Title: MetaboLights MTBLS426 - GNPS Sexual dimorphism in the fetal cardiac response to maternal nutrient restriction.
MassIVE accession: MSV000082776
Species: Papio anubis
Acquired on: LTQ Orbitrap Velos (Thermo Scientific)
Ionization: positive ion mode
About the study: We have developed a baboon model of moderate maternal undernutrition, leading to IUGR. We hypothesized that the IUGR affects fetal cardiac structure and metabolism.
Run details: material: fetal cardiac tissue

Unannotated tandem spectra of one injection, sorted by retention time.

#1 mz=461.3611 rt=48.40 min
[83.0520,8]
[85.0628,39]
[99.0528,37]
[113.0327,5]
[141.0695,78]
[149.0604,9]
[155.1029,53]
[289.1198,100]
[302.3181,6]
[303.1967,63]
[307.2231,38]
[321.2420,26]
[429.4720,6]
[443.4287,4]

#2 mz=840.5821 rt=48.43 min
[184.0342,15]
[258.0882,43]
[281.3097,3]
[324.3348,5]
[480.4277,6]
[542.4133,3]
[544.3856,100]
[552.4827,3]
[570.3988,81]
[583.5682,38]
[655.6987,12]
[739.6464,13]
[780.5707,3]
[781.6510,5]
[782.6490,5]
[808.6391,40]
[822.6469,17]

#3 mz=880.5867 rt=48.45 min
[183.9763,100]
[184.9600,29]
[186.0322,14]
[307.2900,4]
[577.6407,13]
[578.7029,3]
[580.6672,4]
[607.5601,6]
[610.0151,4]
[625.6730,6]
[697.5759,3]
[747.0133,3]
[762.6394,3]
[793.6182,5]
[805.6855,4]
[806.7967,5]
[820.7315,4]
[821.9581,4]
[822.7612,18]
[848.7008,4]
[861.8604,3]
[862.7711,28]
[864.4056,4]
[874.0057,6]

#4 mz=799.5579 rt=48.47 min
[184.0347,82]
[185.0255,9]
[361.2959,4]
[481.6687,4]
[521.6138,5]
[522.5970,3]
[528.4075,3]
[532.4542,3]
[604.6962,10]
[613.8028,18]
[614.6713,100]
[615.4389,4]
[617.5801,7]
[627.5882,3]
[658.6895,10]
[701.7291,8]
[734.9213,4]
[740.0715,10]
[740.8964,4]
[741.6123,16]
[763.7895,11]
[767.7101,5]
[768.7242,3]
[781.8124,48]

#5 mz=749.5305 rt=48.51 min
[183.9731,26]
[185.0139,5]
[339.3120,8]
[365.3505,3]
[388.3199,4]
[389.3353,8]
[390.4805,8]
[391.4042,4]
[392.3964,5]
[393.3104,7]
[481.4678,3]
[564.6808,3]
[577.6292,100]
[608.7490,6]
[651.5654,8]
[690.6415,12]
[731.7465,30]

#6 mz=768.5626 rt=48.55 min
[183.9882,53]
[185.0420,5]
[310.3525,5]
[361.3062,23]
[376.3187,5]
[408.4099,4]
[500.4103,3]
[545.6559,5]
[626.8909,4]
[627.6636,100]
[750.7571,21]
[751.7758,3]

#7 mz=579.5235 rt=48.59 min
[123.0699,8]
[135.0604,10]
[136.0467,5]
[137.0636,10]
[149.0825,8]
[150.0998,5]
[151.0931,11]
[152.1099,5]
[163.1157,7]
[164.1228,4]
[165.1142,11]
[166.1185,5]
[221.2324,6]
[222.2370,5]
[239.2183,51]
[240.2217,40]
[247.2499,21]
[248.2547,20]
[265.2580,100]
[266.2567,95]
[267.2350,6]
[304.3020,5]
[321.3189,28]
[322.3289,37]
[323.3148,4]
[504.6132,30]
[505.5927,5]
[522.5815,5]

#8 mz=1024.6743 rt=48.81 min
[264.2410,5]
[502.6526,7]
[520.6432,64]
[538.6280,10]
[682.7349,11]
[700.7582,5]
[844.8033,14]
[862.7580,17]
[1006.8595,100]

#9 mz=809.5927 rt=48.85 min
[184.0007,100]
[184.9653,12]
[186.1122,3]
[540.3810,4]
[541.4755,3]
[577.7146,6]
[578.6292,6]
[609.6059,10]
[610.6423,15]
[624.6544,6]
[650.6132,4]
[667.7209,9]
[668.7037,24]
[748.5992,6]
[790.6510,17]
[791.6429,27]

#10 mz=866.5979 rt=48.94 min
[184.0402,8]
[240.0523,4]
[258.0319,99]
[266.3310,4]
[350.3113,8]
[361.2954,4]
[522.3311,5]
[542.5060,6]
[569.5408,4]
[570.5112,18]
[577.7067,5]
[583.4564,3]
[600.4299,5]
[609.5826,100]
[651.8986,3]
[653.6866,4]
[667.5958,8]
[683.5621,6]
[735.6635,3]
[765.5509,59]
[766.1691,3]
[788.7643,4]
[806.8857,5]
[808.7108,18]
[834.6724,5]
[847.7609,4]
[848.7509,20]
[857.6509,4]

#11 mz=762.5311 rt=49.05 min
[184.0138,22]
[524.4781,3]
[577.6450,100]
[621.6199,95]

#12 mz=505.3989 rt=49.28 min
[137.0874,5]
[161.1414,4]
[165.0957,11]
[199.0532,5]
[203.1142,9]
[246.2784,4]
[250.2422,4]
[259.2422,5]
[266.2988,12]
[267.2762,5]
[277.2279,11]
[319.2048,4]
[323.2770,7]
[391.4065,5]
[399.4411,4]
[407.3006,6]
[421.4628,4]
[423.4996,7]
[428.3407,4]
[429.4686,14]
[447.5026,20]
[459.4963,16]
[463.5312,5]
[468.1848,8]
[487.4735,100]
[488.5031,47]
[489.3511,23]
[497.4277,5]

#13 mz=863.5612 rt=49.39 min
[503.6727,4]
[526.5232,3]
[527.4669,3]
[579.4503,17]
[583.4017,19]
[597.4470,6]
[603.7853,76]
[604.8479,4]
[651.9126,5]
[652.8217,7]
[678.0451,10]
[678.6983,100]
[722.8018,4]
[731.8038,15]
[732.7000,53]
[765.7999,9]
[787.7562,4]
[803.8102,16]
[804.6614,3]
[805.8056,9]
[827.8467,4]
[831.8738,7]
[845.7220,20]
[846.4142,5]

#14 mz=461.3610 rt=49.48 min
[83.0491,3]
[85.0633,33]
[97.1212,4]
[99.0422,34]
[113.1415,9]
[141.0730,71]
[148.9872,13]
[155.0958,68]
[286.9126,4]
[289.2047,94]
[303.1844,100]
[307.2228,26]
[321.3426,19]
[429.3911,24]

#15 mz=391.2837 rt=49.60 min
[71.0508,11]
[113.0575,25]
[148.9657,100]
[166.9820,22]
[261.0770,13]
[279.1768,87]

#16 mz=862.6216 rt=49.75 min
[502.6029,3]
[520.5870,25]
[526.4606,6]
[538.6556,5]
[677.6693,100]
[682.7870,17]
[700.6910,14]
[731.6750,17]
[802.6890,6]
[803.6713,4]
[844.7112,66]

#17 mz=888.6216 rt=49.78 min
[343.3458,3]
[627.7343,8]
[628.6240,41]
[703.6787,20]
[756.7731,14]
[757.6650,100]
[829.9150,3]
[830.6777,74]
[870.6439,4]

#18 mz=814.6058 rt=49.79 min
[184.0328,9]
[544.4321,7]
[627.7506,4]
[628.7111,6]
[629.7018,35]
[671.6665,7]
[672.7272,13]
[673.6713,100]
[716.6445,16]
[756.7103,41]

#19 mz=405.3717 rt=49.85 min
[123.0437,5]
[137.0519,8]
[138.9999,54]
[151.0294,38]
[153.0270,5]
[165.0588,12]
[167.0296,14]
[179.1048,5]
[181.0739,38]
[191.1486,7]
[193.0908,9]
[195.1111,44]
[207.1146,6]
[209.0992,44]
[223.1193,42]
[237.1443,35]
[251.1745,43]
[265.1879,58]
[279.2257,57]
[293.2491,44]
[307.2676,38]
[321.3170,40]
[335.3311,48]
[347.3538,8]
[349.3281,64]
[363.3424,9]
[369.4423,5]
[387.4044,100]

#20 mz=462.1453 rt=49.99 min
[149.0447,26]
[150.0430,7]
[158.9156,3]
[225.0430,5]
[226.0430,4]
[253.8783,3]
[325.9857,3]
[341.0178,34]
[342.0180,99]
[344.0030,3]
[359.0276,35]
[360.0288,100]
[374.1210,3]
[419.6784,3]
[430.0896,36]

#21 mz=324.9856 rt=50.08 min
[81.0469,8]
[96.8585,35]
[123.1211,42]
[143.0238,7]
[153.0956,11]
[177.8078,21]
[192.1800,14]
[200.2298,15]
[212.9342,14]
[225.2401,11]
[230.0267,9]
[238.3008,5]
[265.2945,23]
[267.2327,39]
[279.3118,25]
[282.2592,26]
[283.2937,68]
[289.3488,17]
[293.2455,7]
[306.3800,100]
[308.1974,22]

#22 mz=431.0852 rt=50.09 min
[165.0356,4]
[341.0998,17]
[342.0907,16]
[343.0997,100]
[360.1490,3]
[361.0463,22]

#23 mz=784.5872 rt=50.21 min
[183.9876,100]
[185.0073,5]
[341.3566,4]
[344.2471,6]
[345.2413,5]
[440.4207,3]
[625.7117,7]
[642.6994,15]
[643.6578,64]
[723.6417,11]
[766.6668,18]

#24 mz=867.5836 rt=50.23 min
[91.0821,3]
[135.9681,3]
[142.0118,3]
[143.1010,3]
[184.0732,100]
[185.0771,19]
[186.0776,11]
[214.1629,4]
[253.0886,3]
[287.2862,3]
[623.7916,3]
[644.6946,3]
[701.4805,3]
[779.1125,3]

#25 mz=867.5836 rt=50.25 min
[184.0486,32]
[185.0932,12]
[373.3518,11]
[476.3113,13]
[544.3500,11]
[570.7190,16]
[585.6788,13]
[596.7817,14]
[597.5756,17]
[604.6976,39]
[625.0474,12]
[652.6181,18]
[680.9512,12]
[681.7780,13]
[682.8948,50]
[684.6877,32]
[685.5991,88]
[750.6396,13]
[770.3965,29]
[780.8563,16]
[807.6562,22]
[809.7564,50]
[818.5516,23]
[831.7719,64]
[833.8973,31]
[835.8495,27]
[849.2499,38]
[849.8619,100]

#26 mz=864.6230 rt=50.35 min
[184.0069,31]
[568.5498,7]
[569.5125,8]
[653.9763,3]
[654.7642,6]
[679.7804,15]
[680.7348,71]
[724.5496,5]
[805.8053,4]
[806.8018,15]
[807.7626,100]
[833.7079,4]
[847.8377,14]

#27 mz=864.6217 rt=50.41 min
[184.0295,9]
[522.6524,3]
[524.4597,3]
[526.5248,4]
[568.4530,9]
[679.6933,69]
[804.7699,9]
[806.1050,8]
[806.7433,100]
[846.8173,18]

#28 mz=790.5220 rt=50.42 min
[184.0053,26]
[605.6927,4]
[647.6863,11]
[648.6893,66]
[649.6519,100]
[692.6640,4]

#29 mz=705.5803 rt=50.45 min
[124.9998,4]
[184.0732,100]
[185.0768,26]
[186.0775,11]

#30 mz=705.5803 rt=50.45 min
[184.0048,100]
[184.9868,22]
[186.0016,4]
[686.6836,12]
[687.6922,6]

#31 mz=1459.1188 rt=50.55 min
[703.6741,50]
[756.6423,83]
[770.6704,8]
[939.7089,100]

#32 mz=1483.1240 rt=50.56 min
[703.6862,46]
[780.6805,85]
[794.7147,9]
[963.7246,100]

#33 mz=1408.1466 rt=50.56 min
[98.9840,6]
[124.9998,16]
[184.0732,100]
[185.0768,13]
[186.0775,3]

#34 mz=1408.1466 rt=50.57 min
[686.7732,4]
[703.9203,87]
[704.7518,100]
[705.6605,22]
[717.7926,3]
[718.8165,4]
[886.9010,50]
[887.7931,70]
[888.7189,21]

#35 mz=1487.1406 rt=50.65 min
[703.7064,33]
[704.7065,48]
[705.6901,25]
[782.7076,50]
[783.6960,86]
[784.7026,53]
[796.7079,5]
[797.7517,9]
[798.7119,5]
[965.7703,48]
[966.7832,100]
[967.7555,75]

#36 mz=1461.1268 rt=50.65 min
[98.9839,6]
[124.9998,13]
[184.0732,100]
[185.0768,11]

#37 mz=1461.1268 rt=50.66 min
[703.7399,36]
[704.7305,50]
[705.7122,26]
[756.7178,44]
[757.7408,84]
[758.7283,55]
[770.7544,4]
[771.7605,8]
[772.7021,6]
[939.7870,43]
[940.8076,100]
[941.7731,81]

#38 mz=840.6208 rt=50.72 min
[184.0347,8]
[653.7173,12]
[654.7276,15]
[655.7083,100]
[782.7078,8]

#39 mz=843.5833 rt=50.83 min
[184.1330,20]
[454.4329,8]
[547.4922,67]
[564.5025,24]
[572.5710,12]
[573.5898,57]
[599.5795,6]
[606.6448,8]
[608.5288,12]
[654.8010,12]
[656.6536,37]
[658.7828,39]
[659.7910,13]
[660.6321,25]
[661.6265,46]
[741.8300,14]
[745.7172,14]
[766.1962,11]
[768.7828,8]
[775.8040,7]
[783.6887,6]
[784.7578,46]
[785.6351,100]
[800.7205,21]
[807.8625,8]
[811.7774,21]
[825.8866,79]
[834.8052,7]

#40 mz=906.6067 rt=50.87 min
[104.1068,32]
[114.0925,6]
[184.0733,29]
[209.1417,6]
[259.1924,6]
[271.7275,5]
[308.0036,29]
[308.0659,100]
[325.0491,6]
[443.2609,9]
[502.3288,89]
[503.3343,14]
[507.1653,6]
[624.0135,7]
[626.2650,9]
[653.4058,6]
[846.4784,8]

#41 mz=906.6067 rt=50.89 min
[308.1278,43]
[388.2109,5]
[502.4113,52]
[503.5131,4]
[504.4991,9]
[625.7350,7]
[626.5131,36]
[627.5121,5]
[651.7632,13]
[846.6588,100]
[847.5985,9]
[848.7363,7]
[874.9114,8]

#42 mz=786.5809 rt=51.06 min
[124.9998,8]
[184.0733,100]
[185.0769,30]
[186.0776,29]
[187.0811,5]
[195.0029,3]

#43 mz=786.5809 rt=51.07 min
[184.0824,100]
[185.0506,34]
[186.0530,25]
[187.0629,4]
[194.9785,3]
[645.6956,7]
[743.6726,6]

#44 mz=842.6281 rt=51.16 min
[184.0077,67]
[185.0007,12]
[186.0600,5]
[544.4596,6]
[545.4344,6]
[546.4601,26]
[554.4882,6]
[570.4762,7]
[571.4625,17]
[572.4863,100]
[623.6153,18]
[654.7987,5]
[655.7007,21]
[656.6926,12]
[657.7000,46]
[659.6400,10]
[701.7329,5]
[784.7203,12]
[810.7036,32]
[824.7045,14]

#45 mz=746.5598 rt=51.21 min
[184.0099,100]
[184.9822,26]
[186.0038,7]
[621.6050,5]
[622.5829,11]

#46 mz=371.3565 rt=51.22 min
[135.0477,38]
[136.0469,33]
[147.0675,30]
[148.0549,30]
[150.0833,26]
[161.0698,37]
[162.0833,47]
[175.0973,29]
[176.1152,31]
[189.1480,29]
[190.1323,41]
[203.2339,29]
[204.1622,45]
[205.1747,28]
[216.1851,43]
[230.1982,42]
[234.2136,42]
[243.2679,47]
[244.2058,100]
[245.1832,55]
[258.2395,61]
[259.2509,54]
[260.2687,73]
[261.3293,33]
[274.3018,48]
[288.2926,58]
[289.3065,43]
[362.4071,43]

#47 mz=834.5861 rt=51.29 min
[184.0341,100]
[185.0228,18]
[186.0199,7]
[207.9581,5]
[627.7083,5]
[649.6844,24]
[736.6872,4]
[747.6105,9]

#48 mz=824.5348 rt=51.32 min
[183.9846,24]
[194.9898,7]
[221.9615,100]
[486.4377,5]
[540.4294,4]
[603.6147,19]
[625.6142,22]
[629.6605,54]
[630.7193,12]
[639.7152,30]
[651.6357,7]
[652.6312,36]
[683.7528,12]
[707.7209,6]
[723.5965,49]
[764.6567,4]
[765.6500,14]
[766.6249,24]
[781.4922,4]
[792.7152,4]
[806.6378,13]

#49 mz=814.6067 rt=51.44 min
[184.0172,17]
[502.4089,3]
[544.4025,15]
[627.6849,5]
[628.7355,12]
[629.6734,100]
[673.6625,34]
[716.7318,4]
[755.6768,5]
[756.6907,36]
[782.6915,6]

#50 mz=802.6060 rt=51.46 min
[184.0280,21]
[502.4135,3]
[603.7751,12]
[617.8191,4]
[619.6331,9]
[647.7101,3]
[661.8055,5]
[743.6706,48]
[744.7283,100]
[784.7715,13]

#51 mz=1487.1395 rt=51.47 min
[706.7236,91]
[707.7080,65]
[720.7300,12]
[721.7667,10]
[744.7352,17]
[745.7283,14]
[782.7505,98]
[783.7356,100]
[796.7650,14]
[797.7803,14]
[889.7860,5]
[890.8169,4]
[965.8861,4]
[966.8419,6]
[1430.2499,10]
